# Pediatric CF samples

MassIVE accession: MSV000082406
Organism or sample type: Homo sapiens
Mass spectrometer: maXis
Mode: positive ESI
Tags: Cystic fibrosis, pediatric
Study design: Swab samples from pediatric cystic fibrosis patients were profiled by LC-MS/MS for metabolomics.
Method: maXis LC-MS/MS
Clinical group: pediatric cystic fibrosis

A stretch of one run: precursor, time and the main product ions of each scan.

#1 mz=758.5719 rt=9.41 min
175.133 | 99; 184.073 | 1000; 186.127 | 72; 231.214 | 90; 243.212 | 142; 260.237 | 175; 261.237 | 80; 277.209 | 134; 278.242 | 62; 300.286 | 61; 331.209 | 135; 337.108 | 65; 364.324 | 75; 365.131 | 85; 383.028 | 62; 506.339 | 78; 542.489 | 73; 679.460 | 85; 737.505 | 107; 755.435 | 85; 755.547 | 100; 756.567 | 217

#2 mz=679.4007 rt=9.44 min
109.101 | 47; 127.074 | 37; 179.143 | 39; 204.128 | 37; 221.146 | 36; 277.068 | 36; 278.240 | 36; 302.189 | 37; 321.055 | 57; 337.104 | 305; 337.235 | 46; 338.102 | 41; 352.261 | 39; 365.134 | 1000; 366.134 | 138; 377.123 | 40; 498.428 | 37; 537.488 | 47; 623.341 | 45; 677.380 | 94; 677.484 | 57; 679.403 | 321

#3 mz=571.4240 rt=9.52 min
82.070 | 89; 107.088 | 64; 119.084 | 114; 121.065 | 87; 121.101 | 90; 133.088 | 70; 135.080 | 70; 135.115 | 82; 144.084 | 83; 153.059 | 67; 173.052 | 72; 179.142 | 67; 217.107 | 80; 233.192 | 60; 233.224 | 64; 289.202 | 92; 333.195 | 61; 377.290 | 60; 455.355 | 79; 554.443 | 59; 569.460 | 87; 571.416 | 1000

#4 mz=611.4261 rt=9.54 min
109.102 | 83; 122.103 | 42; 133.088 | 47; 147.116 | 41; 149.127 | 52; 151.143 | 38; 173.125 | 53; 195.138 | 63; 277.219 | 119; 279.229 | 75; 280.235 | 48; 311.287 | 76; 312.288 | 38; 317.209 | 1000; 318.209 | 141; 319.212 | 54; 333.207 | 39; 335.217 | 336; 336.221 | 86; 337.233 | 50; 609.456 | 66; 611.425 | 801

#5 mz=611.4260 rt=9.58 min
110.106 | 20; 121.098 | 29; 123.117 | 21; 173.137 | 23; 195.134 | 24; 217.029 | 21; 259.202 | 23; 278.219 | 34; 279.238 | 29; 295.228 | 38; 311.293 | 27; 317.207 | 1000; 318.209 | 132; 319.218 | 21; 329.241 | 103; 333.199 | 30; 335.215 | 146; 337.233 | 31; 417.298 | 23; 609.414 | 41; 609.466 | 20; 611.428 | 655

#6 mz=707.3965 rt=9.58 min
249.001 | 32; 261.068 | 29; 291.202 | 33; 295.006 | 68; 297.013 | 33; 333.041 | 57; 361.101 | 30; 365.132 | 310; 389.100 | 70; 390.260 | 33; 409.266 | 30; 446.165 | 30; 533.282 | 29; 539.285 | 31; 577.265 | 79; 595.271 | 37; 651.333 | 161; 652.333 | 63; 705.403 | 50; 705.511 | 37; 705.544 | 36; 707.395 | 1000

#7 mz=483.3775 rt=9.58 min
85.062 | 41; 94.076 | 40; 99.047 | 48; 149.066 | 35; 149.092 | 31; 166.056 | 44; 167.075 | 59; 184.033 | 34; 186.133 | 51; 200.097 | 47; 205.089 | 32; 225.045 | 49; 253.190 | 34; 266.141 | 38; 270.229 | 41; 307.205 | 32; 338.108 | 32; 448.380 | 32; 466.375 | 69; 480.397 | 32; 481.364 | 259; 483.374 | 1000

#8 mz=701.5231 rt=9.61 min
117.092 | 249; 157.125 | 216; 175.134 | 470; 177.111 | 180; 233.175 | 592; 291.221 | 274; 295.003 | 583; 313.021 | 845; 351.068 | 302; 369.076 | 804; 425.142 | 1000; 481.207 | 489; 482.210 | 164; 492.377 | 127; 505.331 | 129; 537.268 | 270; 563.369 | 262; 575.297 | 137; 611.345 | 303; 621.413 | 170; 679.454 | 243; 699.506 | 137

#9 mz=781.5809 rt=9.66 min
99.079 | 182; 117.091 | 432; 175.132 | 506; 184.071 | 1000; 186.124 | 202; 204.149 | 143; 215.150 | 180; 233.171 | 439; 291.216 | 260; 302.212 | 148; 309.224 | 167; 337.101 | 283; 349.257 | 178; 407.298 | 166; 447.288 | 178; 465.359 | 295; 483.386 | 168; 615.452 | 201; 778.542 | 335; 779.464 | 338; 779.545 | 368; 781.570 | 200

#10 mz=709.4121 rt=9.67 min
297.023 | 15; 298.028 | 14; 315.033 | 19; 316.032 | 12; 365.135 | 53; 366.135 | 17; 523.215 | 12; 577.260 | 13; 579.277 | 41; 580.271 | 17; 607.332 | 13; 633.314 | 9; 651.336 | 34; 652.344 | 19; 653.346 | 76; 654.348 | 29; 706.142 | 8; 706.486 | 17; 707.138 | 9; 707.397 | 318; 707.487 | 13; 709.411 | 1000

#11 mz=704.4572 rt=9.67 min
223.026 | 75; 225.039 | 170; 249.003 | 80; 251.018 | 84; 267.011 | 129; 269.028 | 66; 295.006 | 274; 297.023 | 988; 298.029 | 90; 313.018 | 193; 315.033 | 1000; 316.038 | 116; 323.078 | 56; 333.042 | 82; 353.084 | 50; 365.136 | 93; 369.082 | 47; 371.097 | 221; 372.096 | 47; 427.161 | 118; 447.290 | 47; 651.336 | 82

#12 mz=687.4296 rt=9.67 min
179.036 | 90; 193.016 | 106; 223.025 | 85; 225.041 | 149; 249.005 | 76; 251.015 | 101; 269.036 | 131; 285.017 | 81; 297.023 | 1000; 298.027 | 240; 301.019 | 90; 313.011 | 104; 315.034 | 872; 316.036 | 156; 323.075 | 61; 333.043 | 104; 357.086 | 67; 371.099 | 148; 428.165 | 60; 519.400 | 62; 685.470 | 94; 687.428 | 261

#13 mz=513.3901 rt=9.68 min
145.099 | 15; 149.089 | 14; 149.127 | 18; 173.134 | 14; 176.148 | 19; 211.163 | 13; 216.182 | 17; 223.058 | 18; 233.152 | 442; 234.155 | 38; 339.222 | 16; 355.289 | 25; 401.217 | 18; 415.270 | 18; 467.401 | 23; 511.308 | 14; 511.437 | 23; 513.390 | 1000

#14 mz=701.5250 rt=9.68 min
175.133 | 95; 267.010 | 80; 295.009 | 198; 297.023 | 430; 313.019 | 333; 315.033 | 1000; 316.038 | 86; 323.074 | 90; 353.084 | 154; 369.079 | 312; 371.096 | 780; 425.145 | 134; 427.158 | 710; 428.165 | 95; 481.207 | 187; 483.219 | 590; 505.334 | 94; 509.272 | 187; 537.264 | 138; 557.295 | 157; 611.334 | 107; 613.355 | 438

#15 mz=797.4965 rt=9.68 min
205.202 | 47; 262.253 | 26; 337.107 | 231; 338.097 | 51; 365.133 | 32; 410.258 | 26; 424.368 | 27; 482.374 | 39; 483.380 | 1000; 483.460 | 49; 484.339 | 54; 484.381 | 319; 485.387 | 44; 486.387 | 40; 561.492 | 28; 735.486 | 28; 793.456 | 26; 793.611 | 63; 794.585 | 33; 795.452 | 73; 795.535 | 52; 795.624 | 167

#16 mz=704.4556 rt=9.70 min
223.019 | 47; 225.038 | 127; 249.001 | 77; 251.016 | 74; 267.006 | 60; 295.008 | 197; 297.023 | 819; 298.025 | 103; 313.019 | 105; 315.032 | 1000; 316.035 | 111; 317.034 | 42; 323.074 | 73; 333.040 | 41; 337.102 | 98; 365.133 | 158; 369.078 | 47; 371.094 | 224; 427.155 | 86; 483.222 | 54; 651.333 | 93; 701.436 | 46

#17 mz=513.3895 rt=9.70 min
98.983 | 50; 107.089 | 55; 133.090 | 51; 139.039 | 28; 151.109 | 37; 173.142 | 30; 175.095 | 29; 177.159 | 40; 189.126 | 48; 220.139 | 31; 232.090 | 34; 233.150 | 474; 234.168 | 51; 253.192 | 53; 279.231 | 37; 355.275 | 60; 411.243 | 34; 473.298 | 28; 493.435 | 32; 494.431 | 46; 511.255 | 56; 513.391 | 1000

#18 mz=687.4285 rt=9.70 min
151.035 | 50; 207.028 | 94; 223.022 | 107; 225.044 | 184; 226.947 | 42; 249.007 | 100; 251.018 | 181; 267.016 | 94; 269.027 | 62; 279.008 | 79; 285.022 | 50; 295.006 | 54; 297.022 | 1000; 301.022 | 81; 315.033 | 455; 317.046 | 46; 353.084 | 58; 371.093 | 41; 372.093 | 56; 403.247 | 45; 684.532 | 101; 685.501 | 61

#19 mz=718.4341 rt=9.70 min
237.000 | 246; 239.017 | 133; 239.091 | 369; 267.083 | 235; 292.990 | 96; 293.066 | 125; 295.151 | 198; 309.024 | 93; 311.001 | 98; 311.074 | 343; 323.150 | 255; 324.151 | 149; 339.069 | 140; 349.125 | 312; 367.133 | 403; 368.140 | 90; 397.222 | 275; 423.199 | 1000; 424.204 | 226; 497.270 | 362; 525.267 | 179; 526.272 | 124

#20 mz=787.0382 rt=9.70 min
117.091 | 129; 157.123 | 174; 175.132 | 245; 186.122 | 256; 215.145 | 211; 233.176 | 242; 244.165 | 139; 291.210 | 140; 302.201 | 125; 389.248 | 183; 393.294 | 432; 394.296 | 174; 413.266 | 178; 447.292 | 294; 505.330 | 313; 563.370 | 189; 621.414 | 240; 737.503 | 130; 783.579 | 138; 784.563 | 338; 785.060 | 148; 787.037 | 1000

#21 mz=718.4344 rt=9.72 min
237.006 | 237; 239.091 | 305; 264.997 | 223; 267.087 | 184; 281.028 | 170; 285.089 | 173; 295.150 | 254; 311.007 | 311; 323.148 | 581; 325.192 | 455; 326.207 | 173; 327.035 | 171; 329.010 | 188; 333.037 | 153; 367.136 | 598; 393.294 | 182; 423.201 | 1000; 424.209 | 208; 469.213 | 236; 497.280 | 159; 525.265 | 274; 716.536 | 218

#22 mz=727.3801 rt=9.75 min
157.122 | 27; 177.077 | 23; 233.111 | 25; 241.187 | 21; 337.105 | 1000; 338.111 | 183; 338.159 | 28; 341.042 | 26; 413.259 | 33; 413.316 | 22; 414.274 | 41; 517.330 | 23; 521.261 | 23; 594.268 | 23; 667.339 | 22; 668.330 | 54; 679.470 | 21; 723.404 | 96; 724.396 | 233; 724.514 | 21; 725.405 | 84; 725.580 | 32

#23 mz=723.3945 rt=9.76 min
186.125 | 19; 191.123 | 24; 269.227 | 19; 283.262 | 36; 312.073 | 22; 333.043 | 24; 337.104 | 216; 367.140 | 19; 401.310 | 19; 446.280 | 19; 465.210 | 23; 505.336 | 22; 522.279 | 19; 611.277 | 51; 611.358 | 19; 621.322 | 27; 667.330 | 142; 668.348 | 24; 721.402 | 44; 721.512 | 45; 721.582 | 24; 723.394 | 1000

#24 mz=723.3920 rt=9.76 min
149.061 | 25; 238.006 | 14; 283.260 | 24; 284.273 | 14; 331.210 | 20; 337.104 | 122; 413.265 | 14; 423.202 | 14; 424.211 | 21; 425.208 | 27; 521.263 | 18; 522.277 | 16; 537.190 | 15; 555.188 | 18; 593.251 | 31; 593.332 | 23; 611.269 | 21; 612.281 | 16; 667.330 | 130; 668.334 | 57; 721.511 | 29; 723.391 | 1000

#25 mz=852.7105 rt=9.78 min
109.102 | 49; 119.104 | 56; 134.088 | 60; 139.114 | 54; 149.061 | 82; 161.132 | 59; 177.108 | 61; 183.212 | 69; 184.071 | 60; 229.043 | 72; 283.261 | 1000; 284.259 | 93; 309.283 | 87; 327.288 | 55; 483.382 | 82; 507.357 | 57; 508.460 | 53; 511.366 | 57; 742.484 | 55; 849.670 | 54; 850.639 | 86; 852.704 | 242

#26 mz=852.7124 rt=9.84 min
104.995 | 50; 117.099 | 42; 139.080 | 36; 171.102 | 46; 177.118 | 44; 237.189 | 39; 283.265 | 1000; 284.267 | 123; 315.310 | 40; 327.286 | 60; 360.769 | 57; 419.334 | 34; 483.383 | 113; 485.386 | 41; 509.413 | 45; 511.881 | 35; 683.456 | 47; 837.562 | 33; 849.579 | 34; 849.673 | 42; 850.457 | 43; 852.715 | 275

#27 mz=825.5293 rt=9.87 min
209.152 | 33; 305.248 | 18; 312.305 | 23; 361.001 | 20; 365.135 | 236; 365.182 | 23; 366.141 | 48; 367.138 | 31; 439.359 | 18; 478.441 | 17; 481.358 | 32; 483.380 | 1000; 484.386 | 241; 485.379 | 37; 513.390 | 28; 645.488 | 51; 646.487 | 32; 769.478 | 24; 822.580 | 27; 823.484 | 32; 823.571 | 54; 823.656 | 18

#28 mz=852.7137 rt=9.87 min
108.125 | 46; 133.086 | 55; 177.111 | 43; 227.203 | 39; 239.150 | 48; 269.140 | 40; 283.262 | 1000; 284.264 | 136; 310.248 | 39; 325.245 | 45; 348.291 | 42; 371.231 | 42; 415.253 | 38; 416.349 | 37; 484.374 | 37; 635.398 | 37; 672.606 | 44; 808.010 | 41; 835.669 | 38; 849.746 | 41; 850.693 | 73; 852.703 | 277

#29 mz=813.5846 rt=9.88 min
87.044 | 218; 117.090 | 431; 157.125 | 247; 175.131 | 658; 233.174 | 392; 273.179 | 282; 283.263 | 268; 284.266 | 222; 291.213 | 497; 349.252 | 175; 389.255 | 269; 407.298 | 233; 447.296 | 235; 483.350 | 271; 497.361 | 340; 499.368 | 209; 505.338 | 203; 621.419 | 363; 809.699 | 257; 810.621 | 185; 811.113 | 198; 811.609 | 1000

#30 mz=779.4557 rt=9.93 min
123.115 | 56; 146.981 | 81; 175.139 | 56; 184.075 | 240; 295.223 | 70; 323.253 | 42; 325.209 | 37; 337.104 | 127; 338.103 | 53; 349.125 | 37; 395.132 | 37; 463.347 | 39; 465.363 | 66; 483.390 | 68; 595.458 | 49; 705.377 | 74; 719.471 | 50; 720.447 | 74; 723.401 | 46; 775.558 | 57; 777.597 | 103; 779.455 | 1000

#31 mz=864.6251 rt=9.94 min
133.091 | 98; 177.120 | 176; 203.152 | 102; 221.141 | 102; 277.214 | 128; 294.139 | 94; 309.276 | 1000; 310.801 | 98; 323.242 | 146; 337.096 | 98; 371.226 | 128; 430.336 | 101; 513.398 | 293; 551.363 | 180; 552.359 | 104; 553.433 | 264; 557.422 | 340; 718.437 | 101; 815.579 | 127; 856.651 | 95; 860.674 | 96; 861.725 | 96

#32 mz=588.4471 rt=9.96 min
87.060 | 70; 108.079 | 63; 111.045 | 120; 123.080 | 74; 135.116 | 106; 149.133 | 77; 151.149 | 67; 153.107 | 65; 177.163 | 64; 189.150 | 73; 201.110 | 428; 217.186 | 62; 281.253 | 75; 293.206 | 65; 307.185 | 86; 313.235 | 1000; 314.240 | 303; 321.241 | 73; 382.342 | 90; 399.303 | 76; 413.375 | 83; 586.478 | 75

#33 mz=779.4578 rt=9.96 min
135.116 | 47; 146.981 | 54; 177.111 | 41; 184.075 | 270; 239.152 | 43; 277.218 | 95; 283.175 | 54; 323.265 | 43; 337.100 | 146; 338.107 | 58; 365.138 | 122; 368.067 | 40; 465.374 | 135; 679.449 | 48; 705.401 | 49; 775.408 | 41; 776.421 | 86; 776.477 | 55; 776.616 | 58; 777.429 | 43; 777.589 | 51; 779.457 | 1000

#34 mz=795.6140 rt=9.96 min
81.072 | 47; 149.130 | 62; 157.123 | 53; 236.143 | 50; 241.155 | 53; 259.131 | 60; 262.248 | 85; 310.276 | 64; 311.294 | 218; 337.103 | 88; 415.182 | 57; 466.338 | 47; 483.379 | 388; 484.385 | 94; 499.365 | 54; 600.573 | 81; 635.475 | 48; 759.612 | 58; 792.582 | 106; 793.526 | 102; 793.592 | 379; 795.609 | 1000

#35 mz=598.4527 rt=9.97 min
95.090 | 66; 98.034 | 45; 109.101 | 70; 115.084 | 44; 129.026 | 44; 133.087 | 46; 165.127 | 60; 204.113 | 53; 207.137 | 43; 207.175 | 48; 211.042 | 50; 249.221 | 42; 257.228 | 43; 296.264 | 46; 301.214 | 244; 319.221 | 1000; 320.224 | 147; 321.235 | 123; 479.337 | 44; 510.431 | 44; 595.420 | 61; 598.459 | 109

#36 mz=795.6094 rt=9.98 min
107.085 | 48; 147.172 | 44; 233.070 | 52; 251.195 | 48; 262.254 | 74; 280.230 | 51; 309.275 | 55; 311.291 | 129; 337.105 | 88; 365.127 | 63; 395.363 | 46; 425.373 | 43; 481.366 | 91; 483.383 | 196; 485.335 | 77; 657.458 | 41; 687.335 | 44; 769.074 | 50; 792.681 | 64; 793.496 | 52; 793.592 | 333; 795.618 | 1000

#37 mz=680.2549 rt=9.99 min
95.084 | 20; 133.084 | 21; 151.115 | 23; 151.148 | 29; 231.066 | 20; 234.171 | 19; 243.105 | 24; 283.265 | 17; 313.167 | 22; 337.105 | 381; 338.107 | 144; 338.175 | 22; 339.114 | 25; 341.212 | 22; 357.202 | 17; 365.136 | 1000; 366.139 | 162; 367.146 | 20; 677.443 | 48; 677.513 | 20; 678.495 | 27; 678.587 | 19

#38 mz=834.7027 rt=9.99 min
83.088 | 45; 117.087 | 47; 133.083 | 115; 184.074 | 62; 219.125 | 56; 232.843 | 47; 309.278 | 1000; 310.282 | 257; 311.293 | 131; 316.278 | 46; 335.293 | 47; 337.097 | 52; 369.000 | 86; 483.362 | 51; 505.318 | 79; 537.197 | 81; 549.426 | 46; 771.500 | 57; 788.514 | 48; 831.683 | 50; 832.605 | 53; 834.701 | 243

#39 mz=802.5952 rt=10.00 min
117.097 | 110; 157.122 | 197; 173.119 | 108; 175.133 | 238; 184.073 | 1000; 231.158 | 111; 233.175 | 244; 262.222 | 109; 275.204 | 111; 291.212 | 147; 331.225 | 137; 365.137 | 154; 425.313 | 108; 447.294 | 179; 620.525 | 156; 621.530 | 130; 638.526 | 108; 782.575 | 117; 798.637 | 224; 799.598 | 181; 799.639 | 209; 800.616 | 147

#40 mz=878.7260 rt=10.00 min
107.092 | 65; 147.064 | 69; 149.130 | 96; 177.109 | 67; 189.107 | 91; 195.183 | 107; 271.262 | 82; 279.234 | 64; 285.185 | 62; 309.277 | 1000; 310.281 | 142; 310.336 | 58; 311.287 | 100; 319.232 | 58; 467.814 | 60; 468.318 | 59; 565.342 | 67; 621.398 | 60; 853.588 | 81; 875.666 | 62; 876.661 | 119; 878.717 | 427

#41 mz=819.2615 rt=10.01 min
99.082 | 113; 117.094 | 86; 151.113 | 63; 157.116 | 82; 175.132 | 253; 215.146 | 112; 233.174 | 202; 244.169 | 54; 291.216 | 99; 337.106 | 65; 407.292 | 61; 447.295 | 76; 505.395 | 58; 509.405 | 77; 625.320 | 69; 737.488 | 61; 815.063 | 59; 815.558 | 1000; 816.061 | 907; 816.565 | 887; 817.067 | 257; 817.569 | 228

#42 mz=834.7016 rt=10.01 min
99.119 | 56; 133.087 | 143; 175.133 | 114; 177.118 | 79; 183.209 | 57; 184.074 | 71; 301.206 | 62; 309.278 | 1000; 310.279 | 264; 337.101 | 94; 341.015 | 84; 369.003 | 83; 482.204 | 60; 505.320 | 67; 517.386 | 58; 521.426 | 58; 679.326 | 57; 689.579 | 60; 831.602 | 65; 832.577 | 69; 832.678 | 75; 834.698 | 441

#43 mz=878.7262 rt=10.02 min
89.062 | 48; 133.088 | 131; 145.101 | 53; 183.211 | 97; 185.074 | 56; 227.124 | 49; 309.278 | 1000; 310.282 | 166; 357.226 | 80; 415.257 | 52; 435.240 | 49; 441.360 | 115; 447.288 | 74; 457.308 | 51; 462.346 | 49; 533.394 | 83; 842.674 | 50; 874.647 | 51; 875.604 | 114; 875.661 | 58; 876.632 | 58; 878.734 | 317

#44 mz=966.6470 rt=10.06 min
149.100 | 92; 305.249 | 802; 306.249 | 172; 332.267 | 94; 349.272 | 87; 362.244 | 95; 513.388 | 276; 514.401 | 125; 515.376 | 88; 557.429 | 221; 645.466 | 89; 828.545 | 108; 829.560 | 101; 901.651 | 100; 960.833 | 100; 962.710 | 120; 963.064 | 93; 963.664 | 578; 963.770 | 100; 964.163 | 1000; 964.672 | 719; 966.642 | 924

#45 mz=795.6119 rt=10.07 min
134.094 | 41; 143.108 | 46; 150.139 | 50; 199.128 | 71; 217.082 | 46; 262.252 | 61; 311.292 | 77; 312.301 | 70; 337.106 | 79; 355.178 | 43; 471.307 | 46; 480.351 | 43; 481.365 | 102; 482.379 | 75; 499.367 | 90; 517.393 | 93; 600.575 | 42; 791.571 | 46; 792.585 | 58; 793.565 | 246; 793.600 | 208; 795.612 | 1000

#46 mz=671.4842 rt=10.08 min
151.114 | 78; 158.962 | 161; 163.097 | 59; 227.081 | 66; 279.228 | 81; 305.157 | 56; 321.235 | 60; 325.200 | 100; 326.187 | 83; 335.221 | 100; 337.227 | 60; 353.303 | 62; 362.236 | 89; 365.129 | 118; 389.236 | 60; 392.241 | 98; 465.368 | 70; 601.444 | 60; 668.519 | 74; 669.479 | 111; 669.757 | 60; 671.485 | 1000

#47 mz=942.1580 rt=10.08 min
106.073 | 86; 133.086 | 82; 249.112 | 115; 305.248 | 400; 306.250 | 94; 335.252 | 89; 465.375 | 98; 467.383 | 148; 497.361 | 92; 509.400 | 107; 513.392 | 170; 557.418 | 132; 596.437 | 85; 599.422 | 85; 649.256 | 115; 751.380 | 109; 808.605 | 85; 854.442 | 85; 938.585 | 113; 939.578 | 123; 939.688 | 246; 942.161 | 1000

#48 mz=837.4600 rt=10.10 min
117.091 | 79; 171.102 | 22; 179.185 | 27; 244.131 | 25; 247.242 | 22; 272.270 | 25; 291.224 | 40; 302.714 | 24; 309.277 | 276; 310.281 | 104; 311.291 | 25; 437.206 | 24; 465.374 | 24; 503.325 | 23; 527.322 | 22; 529.353 | 25; 781.387 | 43; 833.713 | 34; 834.694 | 81; 835.478 | 180; 835.705 | 71; 837.459 | 1000

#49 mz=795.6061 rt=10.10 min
115.073 | 37; 117.090 | 46; 175.133 | 43; 262.248 | 30; 263.259 | 43; 301.210 | 30; 309.273 | 47; 311.290 | 91; 337.106 | 32; 365.136 | 27; 481.373 | 32; 483.387 | 24; 499.377 | 24; 517.371 | 27; 600.577 | 26; 736.544 | 25; 792.613 | 32; 793.469 | 67; 793.533 | 53; 793.596 | 168; 794.022 | 41; 795.607 | 1000

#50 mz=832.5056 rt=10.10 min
273.255 | 83; 309.276 | 1000; 310.284 | 156; 311.293 | 129; 321.019 | 98; 335.146 | 80; 351.066 | 145; 367.037 | 107; 379.067 | 109; 415.090 | 83; 425.073 | 83; 435.199 | 208; 481.215 | 122; 537.269 | 651; 538.272 | 137; 553.224 | 81; 639.337 | 475; 640.336 | 273; 645.484 | 81; 829.631 | 179; 830.614 | 134; 830.689 | 81

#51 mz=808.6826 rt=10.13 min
115.074 | 46; 117.090 | 61; 175.132 | 81; 184.073 | 605; 185.073 | 32; 224.167 | 22; 253.205 | 25; 283.262 | 1000; 284.266 | 148; 337.079 | 23; 341.019 | 30; 365.134 | 326; 366.141 | 39; 465.368 | 109; 466.373 | 48; 467.372 | 23; 471.299 | 39; 539.348 | 22; 675.473 | 21; 805.557 | 23; 806.575 | 101; 808.679 | 155

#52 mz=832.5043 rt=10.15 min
133.090 | 88; 265.220 | 92; 291.227 | 104; 309.243 | 104; 309.278 | 644; 310.281 | 134; 315.283 | 86; 351.063 | 94; 379.136 | 123; 381.151 | 134; 407.131 | 123; 435.204 | 125; 481.204 | 100; 509.277 | 93; 537.264 | 1000; 538.269 | 293; 539.261 | 148; 639.334 | 550; 640.337 | 189; 641.344 | 89; 829.625 | 138; 830.589 | 96

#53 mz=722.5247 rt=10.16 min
117.092 | 362; 157.124 | 237; 175.131 | 1000; 177.116 | 155; 186.120 | 138; 215.147 | 213; 233.176 | 631; 234.175 | 156; 283.261 | 774; 284.264 | 245; 291.215 | 265; 313.192 | 155; 409.266 | 141; 425.318 | 141; 447.305 | 247; 505.332 | 424; 563.372 | 233; 616.469 | 146; 621.411 | 337; 622.414 | 147; 679.460 | 410; 720.639 | 258

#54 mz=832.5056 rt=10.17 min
117.088 | 98; 133.085 | 105; 184.071 | 85; 233.173 | 108; 265.213 | 75; 291.227 | 127; 295.007 | 130; 309.277 | 1000; 310.279 | 128; 311.293 | 184; 351.073 | 164; 367.035 | 83; 367.263 | 80; 407.132 | 109; 435.204 | 88; 453.135 | 108; 537.269 | 400; 538.268 | 162; 611.344 | 90; 639.341 | 385; 829.611 | 106; 830.686 | 87

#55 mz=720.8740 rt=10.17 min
115.074 | 196; 117.092 | 602; 137.104 | 186; 157.121 | 493; 166.132 | 161; 175.132 | 837; 176.141 | 171; 186.123 | 272; 195.149 | 198; 233.173 | 604; 283.260 | 1000; 284.269 | 249; 291.218 | 166; 349.255 | 206; 389.252 | 197; 438.283 | 226; 447.294 | 330; 467.316 | 218; 505.334 | 478; 563.380 | 255; 621.416 | 270; 679.456 | 417

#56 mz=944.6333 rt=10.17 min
125.135 | 80; 133.085 | 178; 233.101 | 116; 270.164 | 81; 305.246 | 639; 333.279 | 88; 349.196 | 83; 350.288 | 80; 467.380 | 99; 497.324 | 146; 513.394 | 168; 514.392 | 183; 557.423 | 205; 558.425 | 139; 559.424 | 114; 927.564 | 85; 941.658 | 729; 941.765 | 84; 942.159 | 867; 942.659 | 797; 942.729 | 232; 944.635 | 1000

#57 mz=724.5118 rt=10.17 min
115.074 | 308; 117.093 | 471; 157.120 | 223; 175.133 | 944; 186.123 | 720; 233.175 | 1000; 235.162 | 357; 273.186 | 369; 283.261 | 424; 291.219 | 388; 349.257 | 232; 371.237 | 307; 389.250 | 361; 409.262 | 262; 438.290 | 278; 447.293 | 475; 505.330 | 596; 563.376 | 484; 564.380 | 233; 621.419 | 819; 679.461 | 538; 721.635 | 332

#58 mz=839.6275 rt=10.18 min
115.075 | 259; 117.091 | 392; 157.123 | 493; 175.133 | 799; 186.122 | 432; 233.173 | 726; 234.179 | 210; 244.164 | 363; 273.186 | 395; 291.217 | 470; 299.728 | 237; 349.252 | 303; 365.135 | 347; 366.136 | 272; 389.256 | 275; 407.299 | 255; 447.297 | 282; 465.345 | 214; 497.326 | 491; 563.376 | 283; 679.458 | 342; 837.461 | 1000

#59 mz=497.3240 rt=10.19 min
97.097 | 57; 123.116 | 54; 127.093 | 84; 127.112 | 41; 147.011 | 57; 150.067 | 72; 187.157 | 88; 207.131 | 75; 210.156 | 65; 215.107 | 52; 217.158 | 45; 236.247 | 57; 264.268 | 66; 292.924 | 63; 297.145 | 43; 366.139 | 42; 481.371 | 41; 497.317 | 1000

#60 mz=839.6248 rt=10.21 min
99.082 | 369; 115.075 | 315; 117.090 | 925; 157.122 | 451; 159.140 | 289; 175.133 | 650; 186.124 | 591; 215.144 | 603; 233.174 | 1000; 262.192 | 271; 273.186 | 281; 291.217 | 543; 299.728 | 282; 302.207 | 263; 349.256 | 297; 389.255 | 366; 407.299 | 453; 505.331 | 490; 563.380 | 347; 621.419 | 276; 679.457 | 385; 837.460 | 464

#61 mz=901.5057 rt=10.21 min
139.074 | 44; 283.264 | 324; 284.264 | 142; 285.268 | 55; 389.260 | 45; 465.373 | 143; 471.302 | 47; 472.298 | 64; 478.467 | 51; 493.131 | 49; 584.438 | 42; 635.349 | 82; 651.346 | 43; 680.758 | 44; 769.485 | 55; 897.691 | 110; 897.770 | 80; 898.664 | 83; 898.747 | 65; 899.483 | 43; 899.703 | 65; 901.511 | 1000

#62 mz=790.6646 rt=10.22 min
177.112 | 165; 187.144 | 54; 265.219 | 69; 273.234 | 61; 277.212 | 55; 279.231 | 74; 291.232 | 176; 309.277 | 1000; 310.280 | 330; 311.292 | 124; 315.285 | 69; 335.298 | 55; 338.115 | 69; 365.139 | 453; 366.132 | 75; 445.293 | 63; 465.377 | 99; 589.543 | 60; 787.561 | 75; 788.547 | 62; 788.586 | 56; 790.655 | 162

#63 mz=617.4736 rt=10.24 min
105.067 | 60; 159.117 | 97; 174.138 | 61; 193.152 | 63; 195.097 | 134; 217.201 | 70; 225.161 | 63; 261.146 | 81; 277.211 | 69; 283.257 | 89; 307.153 | 72; 311.293 | 143; 312.296 | 74; 317.209 | 68; 331.198 | 84; 335.099 | 66; 335.192 | 116; 335.222 | 194; 393.293 | 65; 478.373 | 61; 615.487 | 118; 617.471 | 1000
